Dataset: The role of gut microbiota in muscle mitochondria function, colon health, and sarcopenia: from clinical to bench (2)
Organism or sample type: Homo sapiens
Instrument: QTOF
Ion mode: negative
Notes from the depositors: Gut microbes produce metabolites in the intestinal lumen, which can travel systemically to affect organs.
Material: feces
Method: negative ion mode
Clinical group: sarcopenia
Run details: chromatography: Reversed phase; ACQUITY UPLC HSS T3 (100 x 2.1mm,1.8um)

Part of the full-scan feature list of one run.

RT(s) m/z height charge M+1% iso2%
6 628.872 3.2e2 - - -
13 264.932 2.7e2 - - -
28 197.962 3.7e2 - - -
31 656.881 4.0e2 - - -
32 155.977 2.7e2 - - -
34 628.871 2.4e2 - - -
39 103.977 3.0e2 - - -
41 331.969 1.1e3 - - -
41 425.039 9.4e2 - - -
41 205.001 6.9e2 - - -
41 286.002 6.5e2 - - -
41 147.946 6.1e2 - - -
41 254.997 5.4e2 - - -
41 129.935 3.5e2 - - -
41 207.967 1.2e3 - - -
41 130.943 1.1e3 - - -
41 162.940 6.6e2 - - -
41 383.980 5.5e2 - - -
42 301.976 6.8e2 - - -
42 318.051 6.8e2 - - -
42 447.034 5.4e2 - - -
42 159.034 4.5e2 - - -
42 194.988 4.0e2 - - -
42 230.076 3.9e2 - - -
42 622.992 3.8e2 - - -
42 159.965 1.3e3 - - -
42 320.996 8.0e2 - - -
42 620.993 7.5e2 - - -
42 481.957 6.4e2 - - -
42 399.954 5.5e2 - - -
42 560.984 4.9e2 - - -
42 497.931 4.3e2 - - -
42 434.976 3.5e2 - - -
43 243.075 9.9e2 - - -
43 434.947 8.8e2 - - -
43 238.994 8.6e2 - - -
43 223.020 8.0e2 - - -
43 352.944 7.5e2 - - -
43 636.967 7.3e2 - - -
43 418.973 6.9e2 - - -
43 576.959 6.8e2 - - -
43 158.990 6.7e2 - - -
43 314.895 5.6e2 - - -
43 216.918 4.7e2 - - -
43 260.953 4.7e2 - - -
43 158.038 4.4e2 - - -
43 287.110 1.4e3 - - -
43 227.101 1.3e3 - - -
43 98.957 9.2e2 - - -
43 385.086 7.5e2 - - -
43 276.928 6.1e2 - - -
43 450.921 4.5e2 - - -
43 450.949 4.2e2 - - -
44 116.973 1.3e3 - - -
44 214.020 1.0e3 - - -
44 273.038 6.1e2 - - -
44 246.047 5.3e2 - - -
44 369.112 5.3e2 - - -
44 214.048 9.6e2 - - -
44 132.946 7.6e2 - - -
44 266.002 6.0e2 - - -
44 115.003 5.5e2 - - -
45 108.902 1.1e3 - - -
45 219.977 1.1e3 - - -
45 193.035 1.1e3 - - -
45 343.995 8.5e2 - - -
45 315.071 8.3e2 - - -
45 308.098 7.2e2 - - -
45 257.934 6.5e2 - - -
45 241.960 5.9e2 - - -
45 194.955 5.8e2 - - -
45 353.025 1.2e3 - - -
45 331.053 1.0e3 - - -
45 110.985 8.5e2 - - -
45 369.005 6.2e2 - - -
45 353.108 4.3e2 - - -
46 341.109 1.3e3 - - -
46 181.072 1.0e3 - - -
46 360.051 8.9e2 - - -
46 232.049 8.5e2 - - -
46 262.075 7.8e2 - - -
46 372.061 6.9e2 - - -
46 341.991 6.8e2 - - -
46 386.025 5.7e2 - - -
46 203.058 4.4e2 - - -
46 370.047 4.2e2 - - -
46 287.074 3.2e2 - - -
46 538.990 1.3e3 1 34 37
46 328.029 1.2e3 - - -
46 441.014 7.7e2 - - -
46 312.054 7.5e2 - - -
46 246.030 7.1e2 - - -
46 456.992 6.8e2 - - -
46 236.992 6.5e2 - - -
46 316.099 6.4e2 - - -
46 374.992 5.9e2 - - -
46 363.980 5.8e2 - - -
46 310.038 5.1e2 - - -
46 408.015 4.9e2 - - -
46 159.034 4.3e2 - - -
46 186.000 3.3e2 - - -
47 314.979 1.3e3 - - -
47 266.004 1.3e3 - - -
47 496.954 1.2e3 - - -
47 412.957 1.0e3 - - -
47 186.018 8.5e2 - - -
47 463.008 8.4e2 - - -
47 423.990 7.9e2 - - -
47 218.039 7.3e2 - - -
47 379.956 6.9e2 - - -
47 521.966 5.3e2 - - -
47 223.020 4.7e2 - - -
47 434.947 1.3e3 - - -
47 336.970 1.3e3 - - -
47 352.944 1.2e3 - - -
47 238.993 1.1e3 - - -
47 450.921 1.0e3 - - -
47 418.973 8.4e2 - - -
47 254.967 6.1e2 - - -
47 154.062 5.6e2 - - -
48 212.032 1.0e3 - - -
48 167.083 1.1e3 - - -
48 142.051 1.1e3 - - -
48 280.103 1.0e3 - - -
48 223.138 9.6e2 - - -
48 196.059 8.1e2 - - -
48 275.125 7.8e2 - - -
48 287.126 7.2e2 - - -
48 198.076 6.8e2 - - -
48 291.119 6.6e2 - - -
48 83.014 6.1e2 - - -
48 149.101 5.6e2 - - -
48 178.072 4.6e2 - - -
48 147.067 4.3e2 - - -
48 124.041 4.2e2 - - -
48 366.141 3.5e2 - - -
48 151.060 2.5e2 - - -
49 130.087 1.3e3 - - -
49 184.062 1.2e3 - - -
49 201.088 1.1e3 - - -
49 171.078 1.0e3 - - -
49 145.062 9.8e2 - - -
49 185.093 9.6e2 - - -
49 146.083 8.3e2 - - -
49 264.107 6.1e2 - - -
49 299.135 5.7e2 - - -
49 213.087 5.6e2 - - -
49 162.077 5.6e2 - - -
49 200.094 4.4e2 - - -
49 257.114 4.3e2 - - -
49 331.055 4.2e2 - - -
49 230.113 4.2e2 - - -
49 305.135 3.9e2 - - -
49 197.093 3.8e2 - - -
49 183.077 3.7e2 - - -
49 306.119 3.0e2 - - -
49 318.129 1.3e3 - - -
49 172.062 1.2e3 - - -
49 108.046 1.1e3 - - -
49 281.088 9.9e2 - - -
49 131.035 9.7e2 - - -
49 215.104 8.5e2 - - -
49 203.104 7.6e2 - - -
49 433.181 7.3e2 - - -
49 383.117 7.2e2 - - -
49 423.160 6.7e2 - - -
49 377.084 5.5e2 - - -
49 442.155 4.6e2 - - -
49 74.025 4.2e2 - - -
49 317.145 3.6e2 - - -
49 168.066 3.0e2 - - -
50 85.030 1.3e3 - - -
50 193.072 1.2e3 - - -
50 114.020 1.1e3 - - -
50 308.098 9.0e2 - - -
50 274.094 8.4e2 - - -
50 176.054 7.8e2 - - -
50 223.081 7.5e2 - - -
50 380.120 6.6e2 - - -
50 641.222 6.5e2 - - -
50 470.150 6.3e2 - - -
50 322.114 5.9e2 - - -
50 311.097 5.3e2 - - -
50 353.107 5.0e2 - - -
50 396.149 4.1e2 - - -
50 316.108 4.0e2 - - -
50 315.079 3.9e2 - - -
50 337.111 3.7e2 - - -
50 363.139 3.6e2 - - -
50 259.084 1.2e3 - - -
50 216.089 1.2e3 - - -
50 137.036 1.2e3 - - -
50 87.009 1.2e3 - - -
50 287.053 1.0e3 - - -
50 177.040 9.9e2 - - -
50 112.041 9.4e2 - - -
50 175.026 9.3e2 - - -
50 249.061 9.0e2 - - -
50 309.084 8.5e2 - - -
50 253.092 8.5e2 - - -
50 319.112 7.5e2 - - -
50 206.049 7.5e2 - - -
50 156.030 6.9e2 - - -
50 325.111 6.8e2 - - -
50 256.084 6.7e2 - - -
50 452.140 6.6e2 - - -
50 103.041 6.5e2 - - -
50 193.034 6.4e2 - - -
50 207.051 6.3e2 - - -
50 117.020 6.2e2 - - -
50 250.093 6.2e2 - - -
50 291.070 6.0e2 - - -
50 546.200 5.8e2 - - -
50 73.030 5.6e2 - - -
50 268.082 5.5e2 - - -
50 224.058 5.5e2 - - -
50 300.118 5.5e2 - - -
50 278.087 5.5e2 - - -
50 276.108 5.2e2 - - -
50 97.030 4.9e2 - - -
50 375.103 4.8e2 - - -
50 240.089 4.7e2 - - -
50 485.149 4.6e2 - - -
50 331.112 4.5e2 - - -
50 511.175 4.3e2 - - -
50 204.052 4.3e2 - - -
50 405.114 4.3e2 - - -
50 359.153 4.1e2 - - -
50 273.108 3.7e2 - - -
50 413.128 3.6e2 - - -
50 364.124 3.5e2 - - -
50 244.128 3.4e2 - - -
50 82.030 3.3e2 - - -
50 378.917 3.1e2 - - -
50 385.121 3.1e2 - - -
51 317.097 1.4e3 - - -
51 275.082 1.3e3 - - -
51 185.022 1.2e3 - - -
51 129.020 1.2e3 - - -
51 235.081 1.2e3 - - -
51 214.072 1.1e3 - - -
51 231.051 1.1e3 - - -
51 218.067 1.1e3 - - -
51 183.016 1.1e3 - - -
51 459.170 1.1e3 - - -
51 293.087 1.0e3 - - -
51 229.073 1.0e3 - - -
51 307.102 1.0e3 - - -
51 295.103 9.6e2 - - -
51 205.072 9.5e2 - - -
51 232.083 9.4e2 - - -
51 201.050 9.3e2 - - -
51 219.051 9.3e2 - - -
51 242.069 9.2e2 - - -
51 217.035 9.2e2 - - -
51 132.066 9.1e2 - - -
51 356.146 8.6e2 - - -
51 415.171 8.4e2 - - -
51 265.092 8.3e2 - - -
51 289.095 8.0e2 - - -
51 495.180 7.9e2 - - -
51 306.084 7.7e2 - - -
51 258.060 7.5e2 - - -
51 261.061 7.1e2 - - -
51 162.055 7.0e2 - - -
51 303.072 6.8e2 - - -
51 163.061 6.7e2 - - -
51 662.227 6.7e2 2 67 -
51 248.078 6.5e2 - - -
51 347.104 6.3e2 - - -
51 247.083 6.3e2 - - -
51 302.134 6.1e2 - - -
51 204.087 6.1e2 - - -
51 303.119 6.0e2 - - -
51 246.097 6.0e2 - - -
51 361.115 6.0e2 - - -
51 361.077 5.8e2 - - -
51 313.141 5.7e2 - - -
51 239.062 5.4e2 - - -
51 365.109 4.9e2 - - -
51 276.073 4.9e2 - - -
51 99.009 4.6e2 - - -
51 345.085 4.6e2 - - -
51 226.073 4.4e2 - - -
51 279.105 4.3e2 - - -
51 138.056 4.0e2 - - -
51 222.074 3.8e2 - - -
51 434.132 3.8e2 - - -
51 300.080 3.7e2 - - -
51 270.100 3.6e2 - - -
51 232.050 3.5e2 - - -
51 218.104 3.5e2 - - -
51 156.066 3.3e2 - - -
51 346.117 3.3e2 - - -
51 319.067 3.1e2 - - -
51 320.098 3.0e2 - - -
51 241.072 1.3e3 - - -
51 245.071 1.2e3 - - -
51 268.050 1.0e3 - - -
51 185.046 9.1e2 - - -
51 252.054 9.0e2 - - -
51 98.025 8.9e2 - - -
51 227.063 8.8e2 - - -
51 203.056 8.5e2 - - -
51 155.010 8.4e2 - - -
51 197.032 8.0e2 - - -
51 277.092 7.5e2 - - -
51 277.052 7.3e2 - - -
51 126.057 7.2e2 - - -
51 159.030 6.7e2 - - -
51 234.097 6.6e2 - - -
51 271.056 6.6e2 - - -
51 84.046 6.4e2 - - -
51 341.064 6.4e2 - - -
51 212.057 5.4e2 - - -
51 136.041 5.4e2 - - -
51 125.025 5.1e2 - - -
51 304.103 5.0e2 - - -
51 198.073 4.7e2 - - -
51 153.066 4.5e2 - - -
51 349.072 4.2e2 - - -
51 80.966 4.2e2 - - -
51 127.040 4.2e2 - - -
51 467.142 4.1e2 - - -
51 431.118 3.3e2 - - -
52 386.095 1.2e3 - - -
52 462.145 1.1e3 - - -
52 368.083 7.0e2 - - -
52 281.079 5.4e2 - - -
52 283.077 4.7e2 - - -
52 343.104 4.2e2 - - -
52 135.031 1.2e3 - - -
52 210.038 5.8e2 - - -
53 180.067 1.2e3 - - -
53 270.047 9.2e2 - - -
53 286.024 6.1e2 - - -
53 108.020 4.5e2 - - -
53 157.036 1.0e3 - - -
53 228.035 5.7e2 - - -
54 173.013 1.2e3 - - -
54 374.991 1.2e3 - - -
54 176.981 1.1e3 - - -
54 285.108 9.4e2 - - -
54 301.026 6.7e2 - - -
54 244.014 5.4e2 - - -
54 205.998 5.1e2 - - -
54 178.978 5.1e2 - - -
54 283.028 4.1e2 - - -
54 274.060 3.8e2 - - -
54 348.986 1.2e3 - - -
54 206.975 1.1e3 - - -
54 192.958 8.8e2 - - -
54 222.952 5.6e2 - - -
54 272.010 3.0e2 - - -
55 291.988 9.7e2 - - -
55 165.913 6.8e2 - - -
55 186.077 6.4e2 - - -
55 225.932 4.6e2 - - -
55 267.943 4.5e2 - - -
55 179.956 4.3e2 - - -
55 119.947 4.0e2 - - -
55 232.975 3.0e2 - - -
55 169.017 5.1e2 - - -
55 140.072 4.4e2 - - -
55 221.025 3.6e2 - - -
56 103.977 3.1e2 - - -
56 78.035 1.4e3 - - -
56 178.951 5.2e2 - - -
56 264.035 3.1e2 - - -
57 311.134 5.1e2 - - -
57 175.043 3.4e2 - - -
57 209.948 6.8e2 - - -
57 82.954 3.8e2 - - -
58 133.051 4.4e2 - - -
58 257.819 4.2e2 - - -
58 122.894 4.1e2 - - -
58 87.010 2.4e2 - - -
59 195.811 5.0e2 - - -
59 142.051 4.1e2 - - -
59 255.821 4.0e2 - - -
59 160.062 3.8e2 - - -
59 242.067 3.6e2 - - -
59 244.084 3.2e2 - - -
59 254.070 3.5e2 - - -
59 272.079 3.2e2 - - -
59 214.072 3.2e2 - - -
59 243.059 2.6e2 - - -
60 87.045 4.2e2 - - -
60 245.114 4.1e2 - - -
60 203.056 2.7e2 - - -
61 174.078 4.8e2 - - -
61 384.934 3.7e2 - - -
61 144.103 1.2e3 - - -
61 130.944 5.4e2 - - -
61 232.975 4.9e2 - - -
63 192.958 3.8e2 - - -
63 201.889 3.3e2 - - -
63 119.947 3.0e2 - - -
64 1036.991 2.9e2 - - -
64 378.918 4.1e2 - - -
